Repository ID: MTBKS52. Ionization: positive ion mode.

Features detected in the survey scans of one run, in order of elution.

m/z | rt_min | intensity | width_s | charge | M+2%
282.972 | 10.93 | 3.0e0 | 3 | - | -
112.526 | 10.94 | 2.4e1 | 3 | - | -
115.967 | 10.95 | 1.7e1 | 6 | - | -
112.966 | 10.96 | 1.2e1 | 10 | - | -
149.956 | 10.96 | 1.1e1 | 5 | - | -
153.989 | 10.98 | 1.3e1 | 7 | - | -
113.509 | 10.98 | 5.1e0 | 7 | - | -
100.514 | 10.99 | 3.8e1 | 3 | - | -
111.524 | 10.99 | 3.8e1 | 6 | - | -
130.008 | 10.99 | 1.4e1 | 4 | - | -
110.021 | 11.01 | 6.4e1 | 7 | - | -
119.048 | 11.01 | 8.5e0 | 4 | - | -
176.971 | 11.01 | 7.1e0 | 4 | - | -
184.995 | 11.02 | 7.9e1 | 4 | - | -
1358.544 | 11.02 | 5.1e0 | 3 | - | -
102.090 | 11.04 | 7.1e0 | 5 | - | -
101.008 | 11.04 | 5.1e0 | 7 | - | -
113.970 | 11.04 | 3.9e1 | 5 | 1 | -
186.966 | 11.05 | 8.6e1 | 4 | - | -
154.988 | 11.07 | 2.7e1 | 3 | - | -
101.069 | 11.08 | 2.5e1 | 10 | - | -
112.525 | 11.08 | 1.9e1 | 6 | - | -
113.965 | 11.09 | 3.6e1 | 3 | - | -
100.008 | 11.09 | 1.2e1 | 7 | - | -
188.957 | 11.09 | 7.5e0 | 4 | - | -
139.018 | 11.09 | 6.1e0 | 4 | - | -
101.510 | 11.09 | 1.1e1 | 4 | - | -
389.801 | 11.09 | 5.1e0 | 7 | - | -
100.509 | 11.10 | 3.9e1 | 6 | - | -
165.058 | 11.10 | 5.1e0 | 2 | - | -
110.021 | 11.13 | 7.4e1 | 9 | - | -
140.995 | 11.13 | 2.4e1 | 9 | - | -
201.000 | 11.13 | 1.5e1 | 3 | - | -
169.971 | 11.13 | 1.4e1 | 3 | - | -
172.970 | 11.14 | 1.4e1 | 5 | - | -
223.985 | 11.15 | 1.6e1 | 4 | - | -
149.957 | 11.15 | 1.5e1 | 4 | - | -
145.958 | 11.16 | 1.5e1 | 5 | - | -
112.958 | 11.16 | 9.0e0 | 3 | - | -
111.524 | 11.18 | 5.3e1 | 13 | - | -
114.971 | 11.20 | 1.0e1 | 6 | - | -
299.914 | 11.20 | 5.1e0 | 4 | - | -
139.992 | 11.21 | 3.4e1 | 7 | - | -
101.507 | 11.21 | 8.1e0 | 9 | - | -
274.847 | 11.21 | 5.1e0 | 3 | - | -
101.080 | 11.22 | 1.8e1 | 4 | - | -
115.969 | 11.22 | 1.3e1 | 4 | - | -
101.517 | 11.22 | 5.1e0 | 7 | - | -
154.994 | 11.23 | 2.4e1 | 7 | - | -
100.013 | 11.25 | 1.1e1 | 3 | - | -
113.965 | 11.26 | 4.1e1 | 5 | - | -
101.007 | 11.26 | 7.1e0 | 4 | - | -
184.988 | 11.28 | 8.1e1 | 10 | - | -
141.964 | 11.28 | 7.1e1 | 3 | - | -
128.957 | 11.28 | 3.0e1 | 6 | - | -
102.013 | 11.28 | 5.8e0 | 7 | - | -
170.992 | 11.28 | 4.1e0 | 3 | - | -
100.512 | 11.29 | 3.8e1 | 15 | - | -
112.522 | 11.30 | 3.0e1 | 3 | - | -
101.071 | 11.30 | 2.3e1 | 4 | - | -
114.016 | 11.30 | 8.1e0 | 4 | - | -
183.999 | 11.31 | 9.1e0 | 3 | - | -
100.508 | 11.34 | 3.5e1 | 4 | - | -
172.984 | 11.34 | 1.7e1 | 5 | - | -
151.980 | 11.35 | 1.0e1 | 3 | - | -
166.986 | 11.35 | 5.1e0 | 3 | - | -
140.960 | 11.37 | 1.3e1 | 6 | - | -
113.018 | 11.39 | 2.7e1 | 13 | - | -
101.044 | 11.39 | 8.1e0 | 5 | - | -
272.900 | 11.39 | 4.1e0 | 5 | - | -
1015.543 | 11.39 | 4.1e0 | 4 | - | -
101.074 | 11.40 | 2.1e1 | 4 | - | -
112.519 | 11.41 | 3.0e1 | 9 | - | -
102.085 | 11.42 | 6.1e0 | 4 | - | -
178.987 | 11.42 | 7.1e0 | 6 | - | -
130.010 | 11.44 | 1.3e1 | 4 | - | -
537.300 | 11.45 | 1.1e1 | 6 | - | -
112.960 | 11.45 | 7.4e0 | 5 | - | -
130.969 | 11.46 | 4.1e1 | 9 | - | -
241.882 | 11.46 | 2.9e1 | 11 | - | -
113.522 | 11.46 | 4.1e0 | 5 | - | -
111.523 | 11.47 | 5.1e1 | 4 | - | -
130.014 | 11.47 | 1.4e1 | 6 | - | -
165.994 | 11.47 | 1.4e1 | 5 | - | -
102.085 | 11.49 | 5.1e0 | 4 | - | -
102.034 | 11.50 | 1.3e1 | 6 | - | -
100.509 | 11.51 | 3.7e1 | 8 | - | -
101.013 | 11.53 | 7.1e0 | 5 | - | -
101.071 | 11.53 | 2.7e1 | 4 | - | -
139.990 | 11.53 | 2.3e1 | 6 | - | -
102.027 | 11.53 | 1.6e1 | 5 | - | -
140.954 | 11.53 | 1.4e1 | 6 | - | -
140.003 | 11.59 | 2.1e1 | 4 | - | -
113.970 | 11.60 | 3.4e1 | 5 | - | -
108.024 | 11.60 | 5.6e0 | 4 | - | -
111.263 | 11.61 | 3.0e0 | 3 | - | -
300.911 | 11.62 | 5.1e0 | 5 | - | -
113.098 | 11.62 | 5.1e0 | 4 | - | -
159.968 | 11.63 | 1.5e1 | 3 | - | -
137.979 | 11.64 | 8.0e0 | 5 | - | -
155.987 | 11.64 | 5.1e0 | 5 | - | -
201.011 | 11.64 | 1.1e1 | 5 | - | -
182.976 | 11.65 | 5.6e1 | 9 | - | -
172.978 | 11.65 | 1.8e1 | 5 | - | -
102.510 | 11.67 | 6.4e0 | 9 | - | -
101.043 | 11.68 | 6.8e0 | 4 | - | -
100.513 | 11.69 | 4.3e1 | 4 | - | -
184.989 | 11.70 | 8.1e1 | 5 | - | -
223.998 | 11.70 | 2.8e1 | 2 | - | -
114.981 | 11.71 | 5.1e0 | 4 | - | -
113.016 | 11.72 | 3.3e1 | 5 | - | -
137.963 | 11.72 | 9.1e0 | 5 | - | -
149.956 | 11.73 | 1.9e1 | 7 | - | -
101.061 | 11.74 | 1.3e1 | 4 | - | -
109.520 | 11.75 | 6.1e0 | 3 | - | -
313.887 | 11.76 | 9.1e0 | 3 | - | -
184.992 | 11.77 | 9.1e1 | 5 | - | -
102.032 | 11.77 | 1.2e1 | 5 | - | -
130.017 | 11.78 | 1.2e1 | 2 | - | -
139.023 | 11.78 | 1.1e1 | 5 | - | -
125.985 | 11.78 | 7.1e0 | 4 | - | -
184.989 | 11.80 | 9.2e1 | 4 | - | -
172.972 | 11.81 | 1.5e1 | 4 | - | -
159.992 | 11.81 | 8.9e0 | 5 | - | -
130.010 | 11.82 | 1.0e1 | 3 | - | -
112.141 | 11.82 | 4.7e0 | 4 | - | -
533.344 | 11.83 | 1.2e1 | 5 | - | -
153.977 | 11.84 | 1.6e1 | 3 | - | -
101.073 | 11.85 | 2.9e1 | 6 | - | -
147.959 | 11.85 | 8.1e0 | 4 | - | -
142.987 | 11.86 | 1.4e1 | 10 | - | -
528.420 | 11.86 | 8.1e0 | 5 | - | -
110.023 | 11.87 | 6.0e1 | 6 | - | -
195.999 | 11.87 | 1.7e1 | 7 | - | -
111.524 | 11.88 | 5.1e1 | 12 | - | -
100.510 | 11.88 | 4.9e1 | 15 | - | -
100.007 | 11.88 | 1.0e1 | 5 | - | -
169.992 | 11.89 | 8.1e0 | 5 | - | -
108.022 | 11.89 | 7.5e0 | 7 | - | -
165.984 | 11.90 | 2.4e1 | 4 | - | -
125.984 | 11.90 | 1.0e1 | 2 | - | -
145.962 | 11.91 | 2.5e1 | 3 | - | -
1104.145 | 11.91 | 7.1e0 | 3 | - | -
141.963 | 11.91 | 7.7e1 | 8 | - | -
258.884 | 11.91 | 1.6e1 | 4 | - | -
115.108 | 11.91 | 5.1e0 | 4 | - | -
113.017 | 11.92 | 3.0e1 | 7 | - | -
101.508 | 11.92 | 8.7e0 | 4 | - | -
445.316 | 11.93 | 4.2e1 | 3 | - | -
108.969 | 11.93 | 6.1e0 | 4 | - | -
139.989 | 11.94 | 3.8e1 | 5 | - | -
103.503 | 11.94 | 4.1e0 | 7 | - | -
397.306 | 11.94 | 3.0e0 | 4 | - | -
143.961 | 11.95 | 5.2e1 | 6 | - | -
241.888 | 11.96 | 2.8e1 | 4 | - | -
225.016 | 11.96 | 8.2e0 | 5 | - | -
293.891 | 11.96 | 6.1e0 | 4 | - | -
359.844 | 11.99 | 3.0e0 | 4 | - | -
313.234 | 12.01 | 4.4e1 | 7 | - | -
112.518 | 12.01 | 3.1e1 | 8 | - | -
286.890 | 12.01 | 9.5e0 | 6 | - | -
172.978 | 12.02 | 1.3e1 | 3 | - | -
184.992 | 12.02 | 1.0e2 | 15 | - | -
110.021 | 12.02 | 7.1e1 | 43 | - | -
101.070 | 12.02 | 2.4e1 | 12 | - | -
149.950 | 12.02 | 1.7e1 | 5 | - | -
111.827 | 12.02 | 4.1e0 | 5 | - | -
358.296 | 12.04 | 1.2e1 | 4 | - | -
141.968 | 12.06 | 7.7e1 | 5 | - | -
117.959 | 12.07 | 7.1e0 | 3 | - | -
101.002 | 12.07 | 7.1e0 | 7 | - | -
101.512 | 12.08 | 9.1e0 | 3 | - | -
113.971 | 12.08 | 3.1e1 | 5 | - | -
108.961 | 12.08 | 6.1e0 | 6 | - | -
241.873 | 12.09 | 2.1e1 | 3 | - | -
111.466 | 12.09 | 5.1e0 | 5 | - | -
284.893 | 12.10 | 1.3e1 | 7 | - | -
401.292 | 12.11 | 7.6e1 | 6 | - | -
140.951 | 12.11 | 2.2e1 | 4 | - | -
125.964 | 12.11 | 1.3e1 | 3 | - | -
137.967 | 12.11 | 1.1e1 | 4 | - | -
201.009 | 12.12 | 9.1e0 | 4 | - | -
163.980 | 12.12 | 6.1e0 | 3 | - | -
182.976 | 12.13 | 8.6e1 | 6 | - | -
149.948 | 12.13 | 1.4e1 | 4 | - | -
126.972 | 12.13 | 1.3e1 | 12 | - | -
304.899 | 12.13 | 7.1e0 | 5 | - | -
184.988 | 12.13 | 9.7e1 | 7 | - | -
100.514 | 12.14 | 5.8e1 | 3 | - | -
112.520 | 12.14 | 3.1e1 | 8 | - | -
371.285 | 12.15 | 3.5e1 | 4 | - | -
139.029 | 12.15 | 1.1e1 | 3 | - | -
124.956 | 12.15 | 1.0e1 | 3 | - | -
139.994 | 12.16 | 3.8e1 | 4 | - | -
366.311 | 12.16 | 1.0e1 | 7 | - | -
102.035 | 12.17 | 1.1e1 | 4 | - | -
109.522 | 12.19 | 6.1e0 | 4 | - | -
112.524 | 12.19 | 3.1e1 | 6 | - | -
128.954 | 12.19 | 2.1e1 | 4 | - | -
113.966 | 12.20 | 2.5e1 | 4 | - | -
